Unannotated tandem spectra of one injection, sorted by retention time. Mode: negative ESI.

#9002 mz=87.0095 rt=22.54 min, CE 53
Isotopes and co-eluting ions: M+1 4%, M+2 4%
peaks = [(59.0211,25),(82.2503,22),(87.0094,100)]

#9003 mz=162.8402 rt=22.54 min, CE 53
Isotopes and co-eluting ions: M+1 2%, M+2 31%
peaks = [(50.0736,28),(59.9550,23),(75.0367,28),(162.8402,100)]

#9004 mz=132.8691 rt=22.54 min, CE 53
peaks = [(50.3763,8),(52.1653,9),(55.1685,12),(120.8939,11),(123.6077,11),(132.8693,100)]

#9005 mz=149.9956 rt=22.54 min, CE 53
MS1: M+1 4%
peaks = [(57.3216,67),(75.8685,79),(81.6592,72),(91.9758,100),(100.7095,67),(103.3818,78),(114.6441,85),(124.2068,79),(127.5069,83)]

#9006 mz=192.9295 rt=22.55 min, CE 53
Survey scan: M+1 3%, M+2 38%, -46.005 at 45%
peaks = [(50.1252,75),(61.8956,83),(62.0685,75),(104.1879,100)]

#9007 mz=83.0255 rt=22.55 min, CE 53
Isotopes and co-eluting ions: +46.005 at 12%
peaks = [(56.0591,35),(70.1471,42),(83.0257,100)]

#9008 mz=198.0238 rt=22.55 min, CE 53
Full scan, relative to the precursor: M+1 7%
peaks = [(57.4668,67),(59.8125,69),(63.5437,77),(65.6226,71),(69.5543,77),(79.4415,73),(99.0848,100),(136.9845,94),(189.1683,85)]

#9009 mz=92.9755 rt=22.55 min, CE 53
peaks = [(75.0534,100)]

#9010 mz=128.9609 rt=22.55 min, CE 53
peaks = [(55.5397,46),(84.9438,100),(94.4926,47)]

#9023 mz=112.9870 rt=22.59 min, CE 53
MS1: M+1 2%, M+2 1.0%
peaks = [(54.4005,9),(56.2660,10),(66.0548,10),(68.9958,100),(86.4381,10),(88.2614,11),(95.1505,11),(103.7884,14),(108.4186,12)]

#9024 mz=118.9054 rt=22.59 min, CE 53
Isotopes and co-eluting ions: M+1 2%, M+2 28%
peaks = [(71.0827,87),(82.9592,100)]

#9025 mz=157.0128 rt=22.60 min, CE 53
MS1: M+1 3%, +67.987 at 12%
peaks = [(50.4479,10),(74.1638,13),(79.9596,12),(88.3384,11),(89.0250,100),(91.9752,15),(113.4328,13)]

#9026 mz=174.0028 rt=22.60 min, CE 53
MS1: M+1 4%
peaks = [(50.1835,5),(61.9883,100),(64.2284,5),(64.3061,6),(66.4600,5),(67.2538,6),(82.7514,6),(85.3735,6),(90.2786,7),(93.2221,7),(110.5012,7),(144.7608,6),(158.3006,6)]

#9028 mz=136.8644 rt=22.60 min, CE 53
peaks = [(63.5418,32),(65.3487,30),(82.9026,34),(83.4188,27),(93.0353,100),(104.7097,38),(136.8642,59)]

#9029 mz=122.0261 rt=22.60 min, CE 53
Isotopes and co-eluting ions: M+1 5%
peaks = [(51.1480,54),(61.9883,100),(94.0306,86),(103.7421,58),(122.0258,73)]

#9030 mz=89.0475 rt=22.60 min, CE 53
peaks = [(71.0140,100),(72.9932,17),(87.0093,57)]

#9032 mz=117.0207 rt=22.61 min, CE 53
peaks = [(60.9683,32),(73.0297,44),(99.9267,100)]

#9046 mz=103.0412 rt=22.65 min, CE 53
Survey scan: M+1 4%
peaks = [(57.0344,41),(59.0137,100),(73.0297,37),(103.0412,70)]

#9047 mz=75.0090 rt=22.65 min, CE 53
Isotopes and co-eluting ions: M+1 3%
peaks = [(54.8301,9),(56.9225,10),(71.8251,11),(75.0091,100)]

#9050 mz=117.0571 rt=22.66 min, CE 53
peaks = [(99.9269,100),(106.8443,32),(106.9064,32)]

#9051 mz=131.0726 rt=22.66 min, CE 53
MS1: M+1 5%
peaks = [(66.5431,48),(71.2512,52),(72.8586,55),(75.5242,50),(85.0666,100),(91.9743,79),(131.0728,95)]

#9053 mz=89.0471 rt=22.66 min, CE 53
peaks = [(71.0140,100),(72.9932,14),(87.0095,62)]

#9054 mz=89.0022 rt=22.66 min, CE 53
peaks = [(71.0140,100),(87.0095,78)]

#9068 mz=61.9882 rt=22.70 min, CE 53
peaks = [(61.9883,100)]

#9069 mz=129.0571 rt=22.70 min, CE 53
peaks = [(50.7542,41),(55.6536,41),(65.7161,44),(68.5959,51),(71.9625,46),(75.3089,62),(79.7924,45),(84.9437,100),(97.4107,51),(110.2632,52),(127.2873,52)]

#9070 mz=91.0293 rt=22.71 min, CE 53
peaks = [(57.9540,74),(57.9608,61),(57.9830,57),(66.9778,77),(91.0294,100)]

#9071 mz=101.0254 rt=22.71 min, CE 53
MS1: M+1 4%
peaks = [(91.9752,100),(92.0330,77)]

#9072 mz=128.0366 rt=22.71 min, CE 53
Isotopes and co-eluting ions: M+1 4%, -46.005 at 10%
peaks = [(69.0228,29),(80.4155,25),(92.5524,28),(99.0475,42),(128.0368,100)]

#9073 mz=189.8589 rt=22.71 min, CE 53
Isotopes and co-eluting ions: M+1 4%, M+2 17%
peaks = [(51.0954,74),(51.4115,78),(54.7531,74),(61.0756,80),(61.9736,81),(61.9885,100)]

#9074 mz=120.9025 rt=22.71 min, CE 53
peaks = [(55.5245,96),(58.3766,80),(77.7843,94),(83.4290,92),(100.0757,100)]

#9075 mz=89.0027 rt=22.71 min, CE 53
peaks = [(71.0139,100),(87.0095,74)]

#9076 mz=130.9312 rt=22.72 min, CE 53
peaks = [(55.5514,81),(65.8687,66),(85.0662,100)]

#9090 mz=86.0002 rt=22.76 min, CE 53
peaks = [(55.7667,54),(60.5328,45),(71.6814,49),(86.0004,100)]

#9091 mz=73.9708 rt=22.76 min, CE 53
peaks = [(57.4578,79),(60.2723,85),(72.2665,100)]

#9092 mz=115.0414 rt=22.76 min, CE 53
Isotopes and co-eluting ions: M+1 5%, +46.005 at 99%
peaks = [(51.2279,47),(58.5891,57),(73.1866,62),(73.2537,68),(75.4774,60),(76.6345,51),(88.2993,57),(91.9730,100)]

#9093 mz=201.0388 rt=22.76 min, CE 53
peaks = [(56.4211,20),(58.0538,18),(58.9333,19),(69.3483,19),(89.0251,100),(132.5025,19)]

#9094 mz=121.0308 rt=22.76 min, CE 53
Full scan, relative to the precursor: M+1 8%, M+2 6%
peaks = [(51.0365,14),(74.9707,15),(91.9758,24),(108.0233,22),(110.8780,16),(121.0311,100)]

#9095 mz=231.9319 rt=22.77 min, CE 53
peaks = [(50.7061,58),(54.6239,66),(61.7552,78),(63.3390,64),(65.4062,74),(87.3764,77),(117.8408,100),(149.4181,79),(182.7316,75),(225.9302,73)]

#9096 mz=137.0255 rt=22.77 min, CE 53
peaks = [(52.9717,27),(55.9478,23),(65.9201,26),(72.9919,25),(93.0356,100)]

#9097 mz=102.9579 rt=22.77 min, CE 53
peaks = [(57.0343,54),(59.0138,100),(73.0296,74)]

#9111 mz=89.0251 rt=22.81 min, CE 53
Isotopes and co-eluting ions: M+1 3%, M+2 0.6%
peaks = [(71.0139,3),(87.0092,2),(89.0251,100)]

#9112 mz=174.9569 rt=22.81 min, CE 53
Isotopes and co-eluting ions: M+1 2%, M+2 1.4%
peaks = [(90.9720,69),(118.9675,91),(121.9224,16),(138.1617,17),(146.9625,100)]

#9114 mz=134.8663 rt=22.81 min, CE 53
peaks = [(58.9828,7),(89.0252,10),(91.9752,9),(134.8669,100)]

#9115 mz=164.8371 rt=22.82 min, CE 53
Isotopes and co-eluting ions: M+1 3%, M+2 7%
peaks = [(85.5116,18),(108.3610,22),(164.8365,100)]

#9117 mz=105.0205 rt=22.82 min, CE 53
peaks = [(52.6671,69),(56.4669,72),(68.3717,65),(80.3766,81),(83.1702,73),(88.4046,76),(91.9747,100)]

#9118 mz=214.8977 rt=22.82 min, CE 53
peaks = [(57.5927,75),(68.2326,77),(75.5786,82),(91.9728,100),(146.4219,77)]

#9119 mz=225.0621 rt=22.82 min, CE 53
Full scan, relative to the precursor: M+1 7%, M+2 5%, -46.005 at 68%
peaks = [(56.7550,75),(60.4467,73),(70.4622,83),(91.3183,86),(103.2795,79),(106.8788,95),(110.7465,76),(185.7166,95),(188.6852,100)]

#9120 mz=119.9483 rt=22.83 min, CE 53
peaks = [(55.6730,23),(59.2518,29),(61.9882,100),(75.0384,27)]

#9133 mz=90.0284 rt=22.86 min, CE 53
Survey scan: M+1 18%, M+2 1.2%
peaks = [(90.0285,100)]

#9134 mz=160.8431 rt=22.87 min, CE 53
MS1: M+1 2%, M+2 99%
peaks = [(55.9397,10),(59.0137,14),(62.0413,11),(100.0667,9),(160.8430,100)]

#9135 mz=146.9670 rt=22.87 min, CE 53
peaks = [(58.9588,5),(61.9883,100),(66.0425,4),(75.9775,4),(87.9258,16),(89.0250,13),(102.9497,13),(108.9937,5)]

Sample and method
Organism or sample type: Rattus norvegicus
Acquired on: Thermo Q Exactive Orbitrap
Study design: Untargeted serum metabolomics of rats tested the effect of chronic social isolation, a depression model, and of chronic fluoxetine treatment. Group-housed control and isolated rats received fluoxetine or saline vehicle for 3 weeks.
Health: control (group housed)
Time: 3 weeks treatment
Treatment: vehicle (saline)
Material: serum
Sample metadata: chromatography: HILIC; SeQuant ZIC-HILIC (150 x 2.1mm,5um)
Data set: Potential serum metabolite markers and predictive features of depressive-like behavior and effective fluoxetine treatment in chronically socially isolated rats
